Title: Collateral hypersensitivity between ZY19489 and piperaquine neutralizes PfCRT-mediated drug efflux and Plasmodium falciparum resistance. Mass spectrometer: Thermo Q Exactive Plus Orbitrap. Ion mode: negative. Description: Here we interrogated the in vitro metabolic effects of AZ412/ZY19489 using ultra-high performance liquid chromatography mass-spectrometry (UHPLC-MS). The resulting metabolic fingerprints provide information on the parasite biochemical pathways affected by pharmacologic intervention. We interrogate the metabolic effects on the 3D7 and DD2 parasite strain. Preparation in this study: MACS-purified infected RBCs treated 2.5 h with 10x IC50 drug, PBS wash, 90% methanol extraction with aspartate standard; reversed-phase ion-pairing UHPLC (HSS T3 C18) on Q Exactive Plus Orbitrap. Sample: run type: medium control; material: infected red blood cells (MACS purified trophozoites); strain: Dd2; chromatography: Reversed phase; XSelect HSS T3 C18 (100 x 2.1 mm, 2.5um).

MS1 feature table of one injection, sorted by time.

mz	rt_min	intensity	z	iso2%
238.145	1.35	7.6e4	-	-
145.062	1.36	5.8e5	-	-
239.017	1.36	4.9e5	1	9
217.003	1.36	4.6e5	1	-
298.115	1.36	1.4e5	-	-
314.145	1.36	1.4e5	-	-
100.040	1.36	1.2e5	-	-
258.071	1.36	8.7e4	-	-
326.145	1.36	7.5e4	-	-
231.060	1.36	6.8e4	-	-
144.078	1.36	6.8e4	-	-
294.057	1.37	3.3e5	-	-
259.091	1.37	2.3e5	-	-
245.075	1.37	2.0e5	-	-
272.087	1.37	1.7e5	-	-
326.307	1.37	1.4e5	-	-
271.091	1.37	1.3e5	-	-
289.166	1.37	1.2e5	-	-
290.197	1.37	8.2e4	-	-
284.099	1.37	7.3e4	-	-
181.123	1.37	7.2e4	-	-
168.103	1.37	6.9e4	-	-
284.087	1.37	6.8e4	-	-
246.042	1.38	5.5e5	-	-
328.045	1.38	1.8e5	-	-
305.079	1.38	8.1e4	-	-
410.048	1.41	1.2e5	-	-
255.096	1.42	8.8e4	-	-
186.052	1.45	7.1e4	-	-
360.066	1.46	5.3e5	1	-
442.069	1.46	3.0e5	1	-
524.072	1.46	1.9e5	1	-
606.075	1.46	1.2e5	1	-
251.101	1.47	1.4e5	-	-
182.044	1.48	9.5e4	-	-
333.105	1.48	7.1e4	-	-
357.156	1.50	8.0e4	-	-
141.015	1.56	9.2e4	-	-
280.177	1.61	4.2e5	1	-
140.108	1.61	3.8e5	-	-
306.192	1.61	1.7e5	-	-
326.234	1.61	1.7e5	-	-
262.166	1.61	1.0e5	-	-
85.029	1.61	9.1e4	-	-
322.187	1.62	2.1e5	1	-
248.187	1.62	1.6e5	-	-
340.198	1.62	1.3e5	-	-
201.099	1.62	8.2e4	-	-
278.065	1.64	1.1e5	-	-
196.062	1.65	5.1e5	-	-
362.081	1.65	2.7e5	1	-
444.084	1.65	9.3e4	-	-
280.078	1.66	6.4e5	1	-
335.123	1.66	8.4e4	-	-
184.059	1.68	4.9e5	1	-
419.139	1.68	1.6e5	1	-
214.049	1.68	9.8e4	-	-
337.136	1.69	5.3e5	1	-
394.194	1.69	4.0e5	1	-
476.197	1.69	1.6e5	1	-
170.119	1.69	1.2e5	-	-
533.255	1.69	1.2e5	-	-
312.166	1.69	9.3e4	-	-
271.107	1.69	8.5e4	-	-
266.062	1.73	9.0e4	-	-
387.027	1.79	1.4e5	-	-
291.008	1.80	1.1e5	-	-
274.166	1.89	2.0e5	-	-
142.124	1.89	9.6e4	-	-
234.106	1.89	7.4e4	-	-
169.087	1.92	1.2e5	-	-
299.006	1.98	7.9e4	-	-
141.092	2.00	6.3e5	1	-
154.087	2.05	1.6e5	-	-
170.082	2.06	1.5e5	-	-
216.031	2.08	1.8e5	-	-
319.077	2.09	4.5e5	1	7
156.078	2.09	2.8e5	1	-
234.135	2.09	2.5e5	-	-
312.050	2.09	1.2e5	-	-
297.095	2.09	1.1e5	-	-
285.263	2.10	7.1e4	-	-
174.113	2.15	2.4e5	-	-
190.109	2.16	8.0e4	-	-
219.087	2.17	1.4e5	-	-
308.208	2.18	5.6e5	1	-
217.003	2.39	3.6e5	-	-
202.987	2.39	7.5e4	-	-
249.978	2.48	8.1e4	-	-
300.127	2.48	7.8e4	-	-
160.935	2.53	2.2e5	-	-
239.065	2.53	1.2e5	-	-
310.139	2.56	1.3e5	1	-
212.090	2.57	6.7e5	1	-
436.241	2.61	1.4e5	1	-
236.112	2.61	7.6e4	-	-
261.182	2.62	6.7e5	1	-
226.075	2.62	2.1e5	-	-
215.065	2.62	1.0e5	-	-
430.224	2.62	1.0e5	-	-
576.283	2.62	7.3e4	1	-
184.134	2.65	1.1e5	-	-
359.150	2.65	6.8e4	1	-
130.076	2.66	1.5e5	-	-
130.098	2.66	1.4e5	-	-
304.177	2.68	7.2e4	-	-
288.077	2.71	8.1e4	-	-
198.075	2.73	1.2e5	-	-
217.003	2.74	1.9e5	-	-
130.077	2.80	7.9e4	-	-
215.065	2.81	1.1e5	-	-
130.085	2.82	2.2e5	1	10
226.075	2.82	2.0e5	-	-
130.076	2.82	1.9e5	-	-
284.167	2.82	1.9e5	1	-
130.098	2.82	1.8e5	-	-
130.071	2.82	7.9e4	-	-
430.224	2.83	9.7e4	1	-
436.241	2.85	1.4e5	-	-
130.077	2.89	1.2e5	-	-
130.090	2.90	1.2e5	-	-
299.123	2.90	7.5e4	-	-
333.143	2.92	2.7e5	1	-
311.161	2.93	2.6e5	1	-
180.062	2.94	7.0e4	-	-
163.040	2.98	9.0e4	-	-
276.054	2.99	6.9e4	-	-
349.102	3.01	1.9e5	1	-
262.070	3.02	1.9e5	1	-
164.035	3.02	1.4e5	1	-
168.067	3.19	2.1e5	-	-
116.929	3.27	4.1e5	-	-
301.065	3.44	3.2e5	1	-
102.056	3.44	2.9e5	-	-
337.063	3.44	7.7e4	-	-
204.942	3.44	7.2e4	-	-
315.081	3.45	6.3e5	1	-
160.935	3.45	4.3e5	-	-
128.035	3.45	3.5e5	1	-
245.971	3.45	9.3e4	-	-
293.099	3.45	9.2e4	1	-
331.046	3.45	7.4e4	-	-
228.049	3.48	1.7e5	-	-
159.939	3.48	1.1e5	-	-
168.028	3.48	1.1e5	-	-
244.014	3.51	6.8e4	-	-
214.033	3.91	2.1e5	1	-
229.998	3.92	8.2e4	-	-
142.087	3.94	1.8e5	-	-
442.069	3.96	8.7e4	-	-
114.020	3.97	1.3e5	-	-
132.033	3.97	1.2e5	-	-
132.020	3.97	8.3e4	-	-
115.004	3.98	1.7e5	-	-
88.040	4.00	2.1e5	-	-
186.077	4.00	1.6e5	-	-
436.052	4.00	8.4e4	-	-
265.068	4.00	7.7e4	-	-
141.056	4.13	2.6e5	-	-
135.045	4.36	4.4e5	-	-
219.078	4.57	4.2e5	1	-
135.045	4.71	4.5e5	1	-
135.045	4.80	4.4e5	-	-
127.001	4.80	6.8e4	-	-
425.081	4.96	5.6e5	1	7
155.002	5.00	7.6e4	-	-
157.123	5.06	1.6e5	-	-
284.223	5.08	7.5e4	-	-
274.105	5.09	1.7e5	1	-
143.108	5.14	1.2e5	-	-
169.062	5.17	8.7e4	-	-
136.040	5.17	7.6e4	-	-
202.987	5.21	1.0e5	-	-
186.052	5.33	1.5e5	-	-
171.139	5.37	1.1e5	-	-
298.202	5.50	7.8e4	-	-
198.150	5.50	7.6e4	-	-
354.229	5.51	1.0e5	-	-
153.998	5.52	7.9e4	-	-
302.161	5.52	7.4e4	-	-
173.984	5.52	7.3e4	-	-
255.233	5.56	2.7e5	1	-
199.170	5.56	1.7e5	-	-
199.134	5.56	1.3e5	1	-
185.155	5.56	1.1e5	-	-
185.118	5.56	1.0e5	1	13
211.134	5.56	8.7e4	-	-
272.223	5.56	6.9e4	1	-
213.186	5.57	1.2e5	-	-
149.061	5.57	1.1e5	-	-
244.155	5.57	8.1e4	-	-
171.041	5.57	6.8e4	-	-
239.129	5.59	8.1e4	-	-
243.171	5.59	7.5e4	-	-
170.082	5.60	1.5e5	1	-
217.003	5.68	4.1e5	-	-
249.978	5.69	1.1e5	-	-
184.098	5.69	7.7e4	-	-
241.217	5.72	7.5e4	-	-
179.840	5.76	1.1e5	-	-
160.842	5.76	1.1e5	-	-
177.845	5.76	6.9e4	-	-
219.855	5.77	8.8e4	-	-
181.838	5.79	1.2e5	-	-
144.035	5.80	5.5e5	1	66
255.098	5.80	4.0e5	-	-
364.164	5.80	3.9e5	-	-
362.167	5.80	3.1e5	1	-
420.227	5.80	2.0e5	-	-
366.161	5.80	2.0e5	1	-
418.230	5.80	1.8e5	1	-
204.092	5.80	1.3e5	-	-
257.095	5.80	1.3e5	-	-
256.161	5.80	1.3e5	1	70
422.224	5.80	1.2e5	-	-
162.839	5.80	1.2e5	-	-
198.808	5.80	1.1e5	-	-
196.811	5.80	8.9e4	-	-
148.029	5.80	7.2e4	-	-
253.101	5.84	3.9e5	-	-
203.098	5.84	6.8e4	-	-
193.816	5.85	2.2e5	-	-
213.150	5.85	1.5e5	-	-
201.101	5.85	8.9e4	-	-
146.867	5.85	7.7e4	-	-
230.176	5.87	4.8e5	-	-
242.140	5.87	1.5e5	-	-
224.129	5.87	1.1e5	-	-
252.161	5.87	6.8e4	-	-
190.051	5.90	1.4e5	1	-
207.077	5.91	3.9e5	1	-
243.054	5.91	9.2e4	-	-
227.202	5.98	1.3e5	1	-
221.852	6.01	2.2e5	-	-
223.849	6.01	1.9e5	-	-
216.093	6.14	7.5e4	-	-
255.822	6.21	1.7e5	-	-
257.819	6.21	1.7e5	-	-
144.870	6.25	7.4e4	-	-
96.970	6.39	6.2e5	-	-
92.928	6.43	1.8e5	-	-
94.925	6.43	1.3e5	-	-
200.048	6.46	4.4e5	1	30
154.928	6.47	4.2e5	-	-
147.045	6.47	1.8e5	1	-
156.925	6.47	1.4e5	-	-
272.155	6.47	1.3e5	1	63
262.049	6.50	1.2e5	1	-
216.928	6.52	3.4e5	-	-
252.905	6.56	6.9e4	-	-
314.906	6.57	4.0e5	-	-
153.869	6.61	9.1e4	-	-
135.895	6.61	7.8e4	-	-
194.942	6.63	9.2e4	-	-
134.895	6.64	6.8e5	-	-
194.942	6.71	1.6e5	-	-
194.965	6.74	1.2e5	-	-
292.915	6.74	7.7e4	-	-
196.951	6.75	5.1e5	-	-
196.951	6.79	5.7e5	-	-
98.974	6.79	3.6e5	-	-
176.932	6.79	7.0e4	-	-
196.895	6.81	4.6e5	-	-
194.942	6.82	2.7e5	-	-
194.966	6.83	1.6e5	-	-
194.918	6.83	1.1e5	-	-
156.103	6.84	4.9e5	-	-
157.087	6.85	4.8e5	-	-
292.915	6.85	1.4e5	-	-
194.942	6.86	3.0e5	-	-
218.140	6.89	3.5e5	-	-
164.072	6.89	3.1e5	-	-
96.976	6.89	2.3e5	-	-
98.974	6.92	5.5e5	-	-
141.092	6.92	4.0e5	-	-
218.140	6.92	4.0e5	-	-
135.045	6.93	3.9e5	-	-
194.976	6.93	1.2e5	-	-
176.932	6.93	9.4e4	-	-
588.859	6.93	9.2e4	-	-
196.895	6.94	3.9e5	-	-
163.061	6.94	2.1e5	-	-
194.967	6.94	2.1e5	-	-
194.942	6.95	3.4e5	-	-
194.926	6.95	2.1e5	-	-
98.974	6.98	5.5e5	-	-
194.981	6.98	7.3e4	-	-
194.942	6.99	4.2e5	-	-
140.977	6.99	3.9e5	-	-
141.092	7.00	3.4e5	-	-
194.953	7.00	1.2e5	-	-
134.895	7.01	3.4e5	-	-
194.917	7.01	1.7e5	-	-
158.925	7.02	2.6e5	-	-
178.940	7.02	2.2e5	-	-
96.960	7.03	3.2e5	-	-
96.988	7.03	9.1e4	-	-
96.976	7.04	3.4e5	-	-
194.976	7.04	8.7e4	-	-
140.977	7.05	4.2e5	-	-
96.987	7.05	1.0e5	-	-
292.871	7.05	7.1e4	-	-
194.955	7.06	7.6e4	-	-
155.071	7.07	6.8e5	-	-
226.145	7.07	5.4e5	-	-
157.087	7.07	5.3e5	-	-
194.951	7.08	4.5e5	-	-
134.895	7.08	3.4e5	-	-
158.925	7.08	3.3e5	-	-
230.176	7.08	3.0e5	-	-
89.024	7.08	2.7e5	-	-
292.932	7.08	2.5e5	-	-
195.951	7.08	2.2e5	-	-
194.974	7.08	2.0e5	-	-
176.940	7.08	1.3e5	-	-
292.975	7.08	8.6e4	-	-
164.072	7.09	5.5e5	-	-
293.927	7.09	1.6e5	-	-
141.056	7.10	1.9e5	-	-
176.932	7.10	1.5e5	-	-
292.935	7.10	1.0e5	-	-
292.962	7.10	8.4e4	-	-
194.927	7.11	3.3e5	-	-
292.915	7.11	2.3e5	-	-
194.918	7.11	1.7e5	-	-
390.914	7.11	7.8e4	-	-
292.873	7.11	6.9e4	-	-
292.889	7.12	1.1e5	-	-
292.959	7.12	1.1e5	-	-
156.991	7.13	1.4e5	-	-
194.559	7.13	7.1e4	3	-
164.072	7.14	6.2e5	1	-
140.977	7.15	4.8e5	-	-
116.072	7.16	4.0e5	-	-
139.980	7.16	1.2e5	-	-
194.967	7.18	2.1e5	-	-
292.887	7.18	1.4e5	-	-
176.919	7.18	8.4e4	-	-
194.912	7.19	7.5e4	-	-
200.098	7.21	3.6e5	-	-
164.072	7.21	5.0e5	-	-
782.809	7.21	1.9e5	-	-
155.071	7.22	6.1e5	-	-
134.895	7.22	4.6e5	-	-
496.863	7.22	2.9e5	-	-
757.921	7.22	1.9e5	-	-
398.886	7.22	1.9e5	-	-
194.975	7.22	1.7e5	-	-
159.103	7.25	6.8e5	-	-
194.966	7.26	2.5e5	-	-
144.030	7.26	1.1e5	-	-
178.940	7.28	2.6e5	-	-
292.888	7.28	1.2e5	-	-
495.867	7.28	8.7e4	-	-
292.935	7.29	9.0e4	-	-
226.145	7.31	4.6e5	-	-
96.963	7.31	4.0e5	-	-
164.072	7.31	3.8e5	-	-
216.928	7.31	2.0e5	-	-
194.967	7.31	1.6e5	-	-
96.956	7.31	8.6e4	-	-
98.974	7.32	5.4e5	-	-
96.977	7.32	4.4e5	-	-
156.103	7.32	3.5e5	-	-
141.092	7.32	3.3e5	-	-
292.886	7.32	9.4e4	-	-
174.947	7.32	7.6e4	-	-
176.953	7.32	7.1e4	-	-
96.963	7.33	4.6e5	-	-
157.087	7.33	4.4e5	-	-
96.980	7.33	1.4e5	-	-
194.964	7.33	1.2e5	-	-
96.976	7.34	2.9e5	-	-
194.918	7.34	1.2e5	-	-
178.973	7.34	9.8e4	-	-
100.934	7.35	8.4e4	-	-
98.974	7.36	5.1e5	-	-
96.971	7.36	4.1e5	-	-
175.098	7.36	8.0e4	-	-
194.925	7.38	9.1e4	-	-
195.811	7.39	4.7e5	-	-
197.808	7.39	4.4e5	-	-
96.977	7.39	2.6e5	-	-
194.966	7.39	1.8e5	-	-
194.927	7.39	1.8e5	-	-
132.030	7.39	1.0e5	-	-
194.942	7.40	2.7e5	-	-
176.932	7.40	8.1e4	-	-
96.976	7.41	1.3e5	-	-
194.965	7.41	1.1e5	-	-
96.960	7.42	1.0e5	-	-
194.919	7.42	7.0e4	-	-
159.103	7.43	5.9e5	-	-
172.098	7.43	5.5e5	1	-
510.859	7.43	3.4e5	-	-
232.119	7.43	3.1e5	1	-
624.801	7.43	7.1e4	-	-
96.971	7.44	3.1e5	-	-
706.814	7.44	1.4e5	-	-
153.869	7.44	8.8e4	-	-
